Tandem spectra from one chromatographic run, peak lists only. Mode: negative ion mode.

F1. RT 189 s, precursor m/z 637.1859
mz,intensity
613.3467,24
593.2593,22
553.4014,25
498.3309,24
434.4303,22
350.6953,24
307.0977,999
260.1185,21
250.0639,162
214.8353,23
161.0245,461
57.0340,35

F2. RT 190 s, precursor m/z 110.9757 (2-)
mz,intensity
110.9758,999
95.9522,24
80.9649,15
79.9571,92

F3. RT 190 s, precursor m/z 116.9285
mz,intensity
116.9286,999
99.9258,96

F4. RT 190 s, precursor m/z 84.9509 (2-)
mz,intensity
84.9510,999
68.9558,43

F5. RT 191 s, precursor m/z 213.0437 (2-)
mz,intensity
213.0438,999
193.6848,18
164.2468,19
164.2395,19
129.4852,16
127.0777,19
126.8792,16
96.9601,348
84.4393,16
76.4799,15
71.3180,14
54.4264,14
53.8903,14
52.8403,14

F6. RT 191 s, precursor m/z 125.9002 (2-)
mz,intensity
125.8998,999
116.9632,10
106.7903,10
97.6670,9
87.3369,9
74.3394,8
73.2380,11
73.2305,10
68.1286,9
62.6000,9
56.3059,9
56.2312,8
52.7960,8
50.9877,8

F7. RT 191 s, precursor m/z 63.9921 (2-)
mz,intensity
63.9921,999
63.9620,15

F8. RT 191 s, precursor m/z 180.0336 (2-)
mz,intensity
184.4569,45
180.0337,999
174.7064,49
151.7054,49
131.9286,43
127.3128,44
116.0717,628
111.6406,41
106.2634,43
99.4528,38
80.6743,37
79.9571,821
61.0509,37
57.9551,37

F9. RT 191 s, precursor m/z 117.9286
mz,intensity
117.9287,999
100.9259,88
66.0206,9
52.9627,7

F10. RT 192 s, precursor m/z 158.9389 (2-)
mz,intensity
158.9392,286
138.9868,30
123.9021,523
116.9286,999
115.8578,34
114.9492,444
109.6609,30
106.1984,31
99.9259,188
87.3655,34
76.0529,29
60.9285,28
60.7047,27
50.2710,27

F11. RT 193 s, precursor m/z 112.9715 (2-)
mz,intensity
128.1359,5
112.9716,999
97.9482,9
82.9608,11
81.9529,93
68.9953,122

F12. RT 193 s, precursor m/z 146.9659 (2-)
mz,intensity
61.9878,999

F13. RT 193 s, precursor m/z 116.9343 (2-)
mz,intensity
99.9258,999

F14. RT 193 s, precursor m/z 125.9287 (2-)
mz,intensity
129.5006,18
125.9289,999
103.1736,19
101.5071,19
92.7848,19
91.6325,18
87.8604,19
85.1663,17
82.3067,18
80.0593,17
79.9190,20
77.4394,16
57.9830,17
51.4946,15

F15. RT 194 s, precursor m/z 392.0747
mz,intensity
338.8976,31
315.8853,30
307.0977,999
292.3240,30
285.8387,30
250.0631,195
174.0644,28
161.0244,537
116.8493,26
76.9842,23
73.9198,28
57.0338,25
55.0800,25
53.9492,24

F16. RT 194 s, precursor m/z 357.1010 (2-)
mz,intensity
364.8607,49
357.1017,987
327.8279,50
304.8349,43
279.6322,45
277.1450,62
244.4027,47
243.0332,277
239.8343,57
233.1550,183
113.9080,47
91.6326,48
79.9570,999
68.9790,46

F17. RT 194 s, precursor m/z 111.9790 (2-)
mz,intensity
111.9792,999
111.9751,790
108.4578,18
103.8206,19
86.1987,16
81.6587,16
80.9565,48
79.9570,37
75.0154,17
73.4194,18
57.3396,21
52.7356,16

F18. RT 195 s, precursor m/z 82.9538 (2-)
mz,intensity
82.9539,999
66.9588,39

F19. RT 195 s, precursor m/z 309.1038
mz,intensity
309.1037,999
252.0695,667
251.0668,204
250.0634,94
225.0834,14
199.1702,15
163.0293,394
162.0279,557
161.0245,454
59.0382,19
58.0374,57
57.0340,197

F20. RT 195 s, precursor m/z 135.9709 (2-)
mz,intensity
148.5093,5
135.9710,999
113.5819,6
109.9419,58
105.9604,25
80.9648,70
79.9571,7

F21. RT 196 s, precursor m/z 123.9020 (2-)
mz,intensity
136.0979,8
123.9021,999
119.4884,6
102.3487,6
100.7526,7
91.6318,6
87.2557,6
74.0381,6
68.0450,5
62.7100,6
62.2197,5
60.6962,6
56.4925,6
52.3876,6

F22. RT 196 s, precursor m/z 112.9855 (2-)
mz,intensity
97.9480,140
91.6319,42
82.9609,44
81.9529,531
68.9953,999

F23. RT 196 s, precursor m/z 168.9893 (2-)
mz,intensity
168.9894,999
153.9133,92
136.9829,91
115.9325,82
110.9759,92
103.7637,88
91.8301,79
89.7935,92
83.3512,93
69.6552,75
52.4006,81

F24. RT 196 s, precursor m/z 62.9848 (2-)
mz,intensity
62.9921,350
62.9849,999

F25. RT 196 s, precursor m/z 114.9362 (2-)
mz,intensity
133.0875,6
114.9366,999
108.3695,6
103.1273,6
99.9257,8
99.4142,5
97.9313,31
95.1880,6
93.0462,6
84.4056,5
83.9670,5
83.3543,5
73.4964,5
71.0134,60

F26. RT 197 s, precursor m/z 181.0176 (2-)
mz,intensity
200.7410,61
189.5014,57
181.0178,999
151.0073,105
144.9756,59
136.7816,61
135.4197,53
119.0037,52
116.9286,52
105.0202,60
104.3290,51
101.3757,51
96.9599,451
79.9571,254

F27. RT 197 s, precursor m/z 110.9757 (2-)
mz,intensity
110.9758,999
95.9522,25
80.9649,14
79.9571,88

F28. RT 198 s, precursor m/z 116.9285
mz,intensity
116.9286,999
99.9258,106

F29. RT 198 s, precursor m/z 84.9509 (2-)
mz,intensity
84.9510,999
68.9558,34

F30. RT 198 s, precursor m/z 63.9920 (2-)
mz,intensity
63.9921,999
54.3418,6

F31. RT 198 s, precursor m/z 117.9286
mz,intensity
117.9287,999
100.9259,103
63.0238,7

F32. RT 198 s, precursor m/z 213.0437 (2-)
mz,intensity
222.9491,15
217.5685,14
213.0440,999
206.9541,14
185.0369,14
139.8390,18
137.5876,17
104.9599,19
96.9601,491
91.6335,23
78.6034,15
75.6148,14
67.3371,14
57.3234,14

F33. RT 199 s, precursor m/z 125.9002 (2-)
mz,intensity
140.3319,12
125.8999,999
90.7051,11
90.3570,10
79.3726,12
72.0154,10
68.7752,10
64.6970,10
63.0687,9
58.6185,10
57.3875,11
51.3250,9

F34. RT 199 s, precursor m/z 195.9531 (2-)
mz,intensity
181.0023,34
171.4518,33
160.8421,167
145.1383,29
120.9426,30
113.2385,29
110.9758,999
91.6333,58
79.9571,54
77.6236,26
74.5977,30
71.2774,26
64.6283,26
61.9878,75

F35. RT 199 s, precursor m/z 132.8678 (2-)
mz,intensity
153.3005,29
144.4113,32
141.3106,29
132.8679,999
106.9885,29
92.8941,28
88.8685,30
83.3230,27
71.9136,32
61.0634,25
60.9170,26
56.0630,25

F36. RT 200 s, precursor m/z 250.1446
mz,intensity
250.1448,999

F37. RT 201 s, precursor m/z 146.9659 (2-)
mz,intensity
61.9878,999

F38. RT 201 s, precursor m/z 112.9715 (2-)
mz,intensity
131.8042,5
121.0051,7
112.9716,999
110.5634,5
97.9480,11
95.9526,7
81.9613,11
81.9528,72
68.9953,129
58.8835,5

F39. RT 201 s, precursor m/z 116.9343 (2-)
mz,intensity
99.9258,999

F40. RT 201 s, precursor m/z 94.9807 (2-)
mz,intensity
114.2245,14
113.7602,13
106.8433,12
99.6578,13
94.9808,999
91.6331,17
79.9571,259
79.4271,11
72.6275,11
64.1391,10
61.3871,11
54.1577,11
53.6729,11
51.3856,11

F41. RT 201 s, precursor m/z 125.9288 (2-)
mz,intensity
128.1824,20
125.9289,999
121.5453,17
120.1822,17
96.6506,15
83.5345,15
72.4960,17
72.3758,16
63.1447,15
54.1863,13
51.0325,13

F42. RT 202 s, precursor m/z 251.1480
mz,intensity
251.1482,999

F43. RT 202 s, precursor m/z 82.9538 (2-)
mz,intensity
82.9539,999
66.9588,45

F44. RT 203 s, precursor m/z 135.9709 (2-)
mz,intensity
135.9711,999
133.3760,6
129.7679,6
112.2502,6
109.9421,81
107.6731,6
105.9604,15
105.2709,5
88.8794,5
87.7015,5
80.9649,71
79.9570,12
77.1149,6
76.2114,5

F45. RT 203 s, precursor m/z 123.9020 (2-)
mz,intensity
144.6195,8
126.5414,8
123.9021,999
111.1793,8
94.1863,7
77.7952,7
71.6619,6
70.9656,6
68.0847,6
62.9174,6
58.4170,7
53.2796,6

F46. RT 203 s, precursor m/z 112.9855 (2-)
mz,intensity
126.4677,37
124.8773,33
121.0281,35
100.3907,36
97.9481,143
95.5790,42
82.9607,70
81.9529,568
76.5511,36
73.8914,32
73.2587,32
72.2347,36
68.9953,999
61.6816,35

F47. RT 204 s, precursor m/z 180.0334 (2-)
mz,intensity
198.8368,45
180.0338,999
166.0661,42
134.0012,43
122.1570,47
116.0717,563
108.8985,47
103.4611,46
96.1531,49
95.7994,48
94.2119,42
90.2861,45
79.9570,922
59.8464,42

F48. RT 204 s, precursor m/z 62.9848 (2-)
mz,intensity
62.9920,313
62.9849,999

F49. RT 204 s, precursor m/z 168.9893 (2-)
mz,intensity
168.9894,999
148.4084,79
140.9314,70
125.0975,77
121.2273,74
106.1656,72
104.6332,76
90.6636,73
85.6698,78
81.8638,82
80.9544,71
73.2402,76
65.3768,81
59.0688,78

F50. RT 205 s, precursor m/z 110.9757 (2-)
mz,intensity
110.9758,999
95.9522,25
80.9649,13
79.9571,89

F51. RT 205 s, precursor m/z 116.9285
mz,intensity
116.9286,999
99.9258,110

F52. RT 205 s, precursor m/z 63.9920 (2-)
mz,intensity
63.9921,999
63.9619,9

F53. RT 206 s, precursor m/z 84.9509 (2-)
mz,intensity
94.0007,6
84.9510,999
68.9558,33
55.7490,5
52.9550,6
52.4998,5
51.3272,6

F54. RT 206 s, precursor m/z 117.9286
mz,intensity
117.9287,999
100.9259,111
66.9106,6
51.9131,9

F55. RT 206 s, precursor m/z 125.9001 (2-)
mz,intensity
129.0956,12
125.8999,999
104.6762,13
99.2125,11
91.6344,21
91.6319,21
80.8439,11
77.9218,14
72.4290,11
59.7324,10
58.1012,11
56.4123,11

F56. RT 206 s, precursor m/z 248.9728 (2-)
mz,intensity
248.9733,999
222.4931,25
216.2353,26
197.9242,33
195.7453,25
126.8068,26
109.2174,24
104.2079,25
102.5217,25
90.6647,23
76.8041,27
68.9018,24
67.6773,23
54.3495,25

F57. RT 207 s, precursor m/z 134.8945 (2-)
mz,intensity
152.0181,38
134.8947,999
128.7317,37
101.7357,30
100.1719,33
94.7512,35
93.8891,31
84.0715,30
70.9603,34
66.7318,30
66.6017,32
65.1754,33
58.3990,31
51.0846,29

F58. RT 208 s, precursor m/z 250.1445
mz,intensity
250.1448,999

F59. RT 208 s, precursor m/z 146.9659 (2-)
mz,intensity
61.9878,999

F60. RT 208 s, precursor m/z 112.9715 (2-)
mz,intensity
117.2728,7
112.9716,999
110.7303,7
107.3631,6
106.6095,7
103.7454,6
103.4923,7
97.9481,30
86.0682,7
83.9030,6
82.9607,9
81.9529,59
68.9953,150
54.4918,6

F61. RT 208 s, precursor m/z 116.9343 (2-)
mz,intensity
99.9258,999

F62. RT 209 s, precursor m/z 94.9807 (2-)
mz,intensity
111.5072,10
107.6283,10
94.9808,999
86.3564,8
79.9571,293
65.8598,9
63.9280,10
53.9394,8
51.1291,9
50.3041,7

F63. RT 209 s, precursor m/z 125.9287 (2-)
mz,intensity
125.9289,999
120.6869,23
110.2227,27
107.1503,19
104.3010,20
93.9482,25
91.6325,35
76.0932,22
71.2975,20
65.2802,22
61.5804,19
61.5787,20
53.7571,18
50.1292,18

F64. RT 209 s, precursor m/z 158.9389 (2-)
mz,intensity
163.2211,32
162.0839,35
158.9392,313
123.9020,523
116.9286,999
114.9493,379
99.9259,41
91.6339,33
89.9376,37
85.5486,34
75.6512,33
71.1559,32
70.4916,34
63.2252,33

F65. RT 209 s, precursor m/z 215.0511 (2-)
mz,intensity
223.5499,28
215.0515,999
159.3482,33
156.6875,31
134.8624,25
132.2995,28
131.4518,27
123.5625,24
115.3578,25
114.3448,27
106.3735,28
90.4549,24
75.9951,25
61.9702,26

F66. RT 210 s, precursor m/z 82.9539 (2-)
mz,intensity
82.9539,999
66.9588,33

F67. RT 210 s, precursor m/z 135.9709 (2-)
mz,intensity
135.9710,999
121.4946,6
109.9421,63
105.9605,25
94.2204,5
87.6606,5
80.9649,75
50.2597,5

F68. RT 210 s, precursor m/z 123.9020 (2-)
mz,intensity
123.9021,999
118.9465,6
112.8679,6
96.0964,5
94.6772,6
84.1079,7
82.0647,6
81.3791,6
66.2163,5
65.5727,6
58.2395,6
55.9771,6

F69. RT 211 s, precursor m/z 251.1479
mz,intensity
251.1482,999
198.2429,17
164.1054,15
121.0224,17
114.8929,15
101.1040,17
95.9836,13
90.9720,15

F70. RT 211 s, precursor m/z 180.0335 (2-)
mz,intensity
196.7948,58
187.4440,58
180.0338,999
177.7919,51
168.7561,47
121.3256,43
116.0717,603
114.3801,43
92.5969,41
79.9571,760
79.9175,44
66.5227,46
53.7872,48

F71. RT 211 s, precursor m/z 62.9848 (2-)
mz,intensity
62.9921,311
62.9849,999

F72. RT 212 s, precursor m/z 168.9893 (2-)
mz,intensity
168.9897,999
163.7461,150
143.7529,136
125.0976,179
120.9949,140
106.8355,193
101.0531,130
91.9461,141
83.3363,154
82.8885,138
81.4541,141
78.5784,140
76.1747,154
64.6105,134

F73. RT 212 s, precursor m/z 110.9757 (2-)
mz,intensity
110.9758,999
95.9522,26
80.9649,15
79.9571,90

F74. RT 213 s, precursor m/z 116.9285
mz,intensity
116.9286,999
99.9258,97
73.0292,6

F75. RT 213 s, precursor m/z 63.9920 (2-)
mz,intensity
63.9921,999

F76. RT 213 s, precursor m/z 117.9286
mz,intensity
117.9287,999
100.9260,100
82.9235,11
69.9660,11

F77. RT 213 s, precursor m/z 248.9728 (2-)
mz,intensity
248.9734,999
178.2166,33
160.6646,43
152.6118,33
146.8761,34
137.5586,32
135.6815,31
130.8369,35
118.7200,31
116.8024,36
111.0151,29
80.9649,37
79.8061,28
62.0454,33

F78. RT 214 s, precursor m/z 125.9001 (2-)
mz,intensity
143.8922,12
143.4821,12
125.8998,999
114.0824,12
104.3091,13
91.6323,12
91.4431,11
80.8937,12
80.8778,11
75.9609,10
70.8808,10
66.4040,10
57.9682,12
50.2493,10

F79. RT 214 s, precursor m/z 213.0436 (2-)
mz,intensity
231.1350,34
213.0439,999
179.8876,34
166.9492,28
165.8279,28
159.5299,29
158.8752,33
147.4721,29
128.0819,27
119.3828,30
116.5481,35
115.9982,29
96.9601,358
58.5546,28

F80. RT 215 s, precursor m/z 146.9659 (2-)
mz,intensity
61.9878,999

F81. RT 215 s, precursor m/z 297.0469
mz,intensity
297.0473,999
282.9951,43
281.0157,424
264.9845,423
251.1898,11
223.0282,18
183.0130,12
149.0096,545
74.9904,15

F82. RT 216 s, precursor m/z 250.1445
mz,intensity
250.1447,999
169.9684,13
128.9704,10
88.0934,12
81.0224,11
71.0288,10
63.9395,10

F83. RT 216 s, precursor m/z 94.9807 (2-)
mz,intensity
112.7939,10
97.7275,10
94.9808,999
83.7216,9
79.9571,239
78.0768,9
76.5536,9
76.1131,9
76.0002,10
75.3569,9
63.0450,9
59.5996,9
57.5041,9
51.6554,10

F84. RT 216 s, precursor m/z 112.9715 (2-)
mz,intensity
130.2419,9
129.4210,9
129.2426,9
116.0070,10
112.9716,999
104.6762,9
102.5699,9
91.6331,11
82.9607,9
81.9529,74
81.5545,8
80.8163,10
79.7295,8
68.9953,155

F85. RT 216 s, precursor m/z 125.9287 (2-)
mz,intensity
136.7530,19
130.2368,17
125.9289,999
117.3395,19
107.7628,19
107.7231,22
102.7308,15
92.2975,16
87.2987,17
81.7407,17
75.2855,18
72.9909,19
62.9751,15
59.2063,15

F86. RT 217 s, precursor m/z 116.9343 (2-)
mz,intensity
99.9258,999
73.0291,73

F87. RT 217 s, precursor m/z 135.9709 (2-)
mz,intensity
135.9710,999
109.9421,51
105.9604,27
80.9649,77
79.9571,5

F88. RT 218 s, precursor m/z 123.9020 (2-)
mz,intensity
123.9021,999
102.2142,7
84.2402,7
61.5560,7
57.4799,7
55.8571,6
52.5197,6

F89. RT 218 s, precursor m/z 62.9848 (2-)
mz,intensity
62.9921,325
62.9849,999

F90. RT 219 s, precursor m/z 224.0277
mz,intensity
224.0279,999
153.8902,25
141.0147,25
131.0543,29
122.0282,22

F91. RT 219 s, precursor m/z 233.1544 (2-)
mz,intensity
241.7937,24
233.1548,999
217.0727,32
204.7231,20
149.0096,33
140.4770,22
134.2531,23
130.1128,20
100.3349,19
94.9548,22
89.6287,23
67.8600,20
56.0920,18
55.4017,18

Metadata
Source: Mus musculus
Acquired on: Thermo Exactive Plus Orbitrap
Preparation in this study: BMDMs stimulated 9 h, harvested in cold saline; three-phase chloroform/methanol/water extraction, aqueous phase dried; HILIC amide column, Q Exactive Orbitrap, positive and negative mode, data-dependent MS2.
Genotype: wild type
Material: bone marrow-derived macrophages
Treatment: cystine starvation
Method: HILIC, negative mode
Time: 9 h
Dataset: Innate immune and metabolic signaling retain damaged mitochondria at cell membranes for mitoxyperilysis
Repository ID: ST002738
